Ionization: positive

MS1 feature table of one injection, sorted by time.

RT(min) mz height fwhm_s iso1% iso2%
16.53 714.567 1.0e2 3 65 -
16.53 495.453 8.3e1 5 - -
16.53 525.404 7.6e1 4 - -
16.53 699.576 7.2e1 5 - -
16.54 616.471 9.3e1 7 - -
16.54 217.100 7.1e1 8 - -
16.54 747.565 6.4e1 14 - -
16.54 352.293 6.2e1 8 - -
16.54 402.285 5.1e1 4 - -
16.54 369.312 4.4e1 3 - -
16.54 677.658 3.5e1 4 - -
16.55 545.451 1.3e2 11 - -
16.55 542.422 1.2e2 6 - -
16.55 703.552 9.0e1 6 - -
16.55 490.420 8.5e1 8 - -
16.55 551.440 7.8e1 5 - -
16.55 554.450 7.8e1 10 - -
16.55 644.598 7.8e1 17 - -
16.55 706.510 7.2e1 6 - -
16.55 527.530 3.9e1 6 - -
16.56 604.559 1.3e2 6 - -
16.56 632.593 1.1e2 12 - -
16.56 650.640 8.9e1 9 - -
16.56 273.165 8.8e1 4 - -
16.56 686.532 8.4e1 4 - -
16.56 630.484 7.9e1 7 - -
16.56 662.482 7.0e1 5 - -
16.56 687.530 6.6e1 5 - -
16.56 284.290 4.2e1 8 - -
16.56 322.288 4.1e1 6 - -
16.57 634.613 1.1e2 4 - -
16.57 509.463 1.0e2 21 - -
16.57 758.585 8.1e1 4 - -
16.57 412.371 5.4e1 4 - -
16.57 623.625 5.1e1 3 - -
16.57 449.366 1.4e2 5 - -
16.57 705.513 1.3e2 11 - -
16.57 714.580 1.2e2 9 - -
16.57 102.084 7.8e1 6 - -
16.57 397.334 7.4e1 24 - -
16.57 666.681 5.4e1 6 - -
16.57 353.286 4.8e1 3 - -
16.58 556.449 1.4e2 10 - -
16.58 510.479 1.2e2 6 - -
16.58 641.526 1.0e2 8 - -
16.58 648.623 9.6e1 3 - -
16.58 735.453 8.4e1 6 - -
16.58 457.348 7.1e1 6 - -
16.59 628.529 1.4e2 6 - -
16.59 670.562 1.2e2 8 - -
16.59 537.493 1.1e2 5 - -
16.59 546.476 1.0e2 7 - -
16.59 646.619 1.0e2 5 - -
16.59 567.457 8.2e1 4 - -
16.59 617.563 7.4e1 7 - -
16.59 721.490 7.1e1 3 - -
16.59 413.273 4.2e1 4 - -
16.60 335.277 1.1e2 3 - -
16.60 659.521 1.1e2 11 - -
16.60 478.418 8.2e1 5 - -
16.60 502.414 7.4e1 3 - -
16.60 512.509 6.3e1 4 - -
16.60 677.463 5.1e1 6 - -
16.61 527.427 1.3e2 27 - -
16.61 582.489 1.1e2 12 - -
16.61 366.309 9.8e1 4 - -
16.61 699.590 9.0e1 7 - -
16.61 664.644 8.8e1 6 - -
16.61 457.340 7.4e1 4 - -
16.61 759.617 4.7e1 4 - -
16.62 605.523 1.3e2 7 - -
16.62 640.546 9.4e1 6 - -
16.62 551.518 8.5e1 5 - -
16.62 367.301 8.4e1 16 - -
16.62 488.387 8.1e1 5 - -
16.62 421.343 7.5e1 14 - -
16.62 596.495 7.0e1 10 - -
16.62 715.576 6.5e1 5 - -
16.62 497.458 6.2e1 4 - -
16.62 706.708 4.4e1 9 - -
16.62 382.324 4.2e1 4 - -
16.62 571.459 1.4e2 17 - -
16.62 452.395 1.3e2 52 - -
16.62 556.440 1.3e2 5 - -
16.62 453.403 1.0e2 5 - -
16.62 643.544 8.7e1 4 - -
16.62 533.467 8.2e1 3 - -
16.62 540.545 6.6e1 3 - -
16.62 313.230 6.0e1 7 - -
16.62 751.518 5.9e1 6 - -
16.62 697.592 5.6e1 4 - -
16.62 426.384 5.3e1 5 - -
16.62 635.423 4.6e1 8 - -
16.63 620.596 1.4e2 3 - -
16.63 603.515 1.3e2 5 - -
16.63 559.459 1.2e2 4 - -
16.63 488.395 8.7e1 22 - -
16.63 685.557 8.6e1 3 - -
16.63 669.557 8.4e1 4 - -
16.63 639.517 8.2e1 10 - -
16.63 630.589 7.8e1 9 - -
16.63 532.466 7.5e1 4 - -
16.63 700.192 4.9e1 4 - -
16.63 789.615 4.7e1 7 - -
16.63 611.626 3.8e1 8 - -
16.63 684.198 3.4e1 7 - -
16.64 549.465 1.4e2 5 - -
16.64 467.407 1.2e2 4 - -
16.64 519.449 1.2e2 9 - -
16.64 522.477 1.1e2 5 - -
16.64 627.517 1.1e2 22 - -
16.64 646.608 9.9e1 10 - -
16.64 541.437 9.7e1 10 - -
16.64 421.349 7.9e1 4 - -
16.64 611.483 7.3e1 4 - -
16.64 354.283 5.9e1 9 - -
16.64 704.690 5.2e1 6 - -
16.64 689.634 4.6e1 6 - -
16.64 597.618 3.7e1 3 - -
16.65 561.460 1.4e2 8 - -
16.65 459.352 1.3e2 8 - -
16.65 670.571 1.1e2 8 - -
16.65 627.525 9.7e1 7 - -
16.65 597.492 8.9e1 10 - -
16.65 609.512 6.2e1 7 - -
16.66 438.378 1.4e2 20 - -
16.66 601.498 1.3e2 13 - -
16.66 544.464 9.6e1 7 - -
16.66 492.437 8.5e1 4 - -
16.66 609.605 5.8e1 4 - -
16.66 500.409 5.7e1 3 - -
16.67 535.455 1.3e2 6 - -
16.67 560.495 1.1e2 7 - -
16.67 530.424 1.0e2 6 - -
16.67 582.588 1.0e2 6 - -
16.67 662.638 9.3e1 15 54 -
16.67 486.387 8.7e1 18 - -
16.67 686.540 7.9e1 4 - -
16.67 793.565 7.7e1 2 - -
16.67 630.482 7.4e1 4 - -
16.67 540.537 7.1e1 12 - -
16.67 352.299 5.1e1 10 - -
16.67 431.325 4.8e1 4 - -
16.67 385.287 4.7e1 7 - -
16.67 398.359 4.3e1 8 - -
16.67 569.597 3.3e1 4 - -
16.68 515.408 1.2e2 3 - -
16.68 584.495 1.1e2 6 - -
16.68 701.567 9.7e1 4 - -
16.68 464.404 9.7e1 42 - -
16.68 408.354 8.8e1 3 - -
16.68 540.442 8.0e1 5 - -
16.68 377.290 7.1e1 3 - -
16.68 403.299 7.0e1 3 - -
16.68 474.374 7.0e1 6 - -
16.68 523.401 6.8e1 4 - -
16.68 371.277 6.5e1 3 - -
16.68 402.284 5.2e1 7 - -
16.68 742.599 4.8e1 6 - -
16.68 795.540 4.5e1 4 - -
16.68 436.375 1.4e2 8 - -
16.68 501.394 1.4e2 7 - -
16.68 481.433 1.3e2 24 - -
16.68 450.393 1.2e2 13 - -
16.68 634.606 1.1e2 7 - -
16.68 471.361 8.4e1 9 - -
16.68 407.331 6.5e1 31 - -
16.68 688.661 5.3e1 3 - -
16.68 597.603 4.6e1 6 - -
16.68 369.316 4.6e1 3 - -
16.69 510.487 9.6e1 9 - -
16.69 565.537 8.9e1 7 - -
16.69 554.553 8.8e1 9 - -
16.69 663.473 7.6e1 4 - -
16.69 420.354 4.6e1 7 - -
16.69 353.284 4.1e1 6 - -
16.69 195.122 3.3e1 8 - -
16.70 481.424 1.4e2 5 - -
16.70 437.372 1.3e2 21 - -
16.70 435.359 1.2e2 17 - -
16.70 548.502 1.1e2 5 - -
16.70 546.481 9.5e1 11 - -
16.70 419.337 9.2e1 7 - -
16.70 716.549 6.4e1 7 - -
16.70 409.351 6.1e1 6 - -
16.70 678.681 5.3e1 7 - -
16.70 664.463 3.3e1 3 - -
16.71 429.241 1.2e2 4 - -
16.71 608.597 1.1e2 3 - -
16.71 537.494 1.1e2 5 - -
16.71 702.532 1.0e2 2 - -
16.71 422.346 1.0e2 5 - -
16.71 261.145 9.7e1 4 - -
16.71 425.373 9.4e1 3 - -
16.71 640.555 8.8e1 4 - -
16.71 433.342 7.6e1 23 - -
16.71 460.364 7.0e1 13 - -
16.71 644.492 6.8e1 4 - -
16.71 749.537 5.8e1 4 - -
16.71 619.589 5.6e1 4 - -
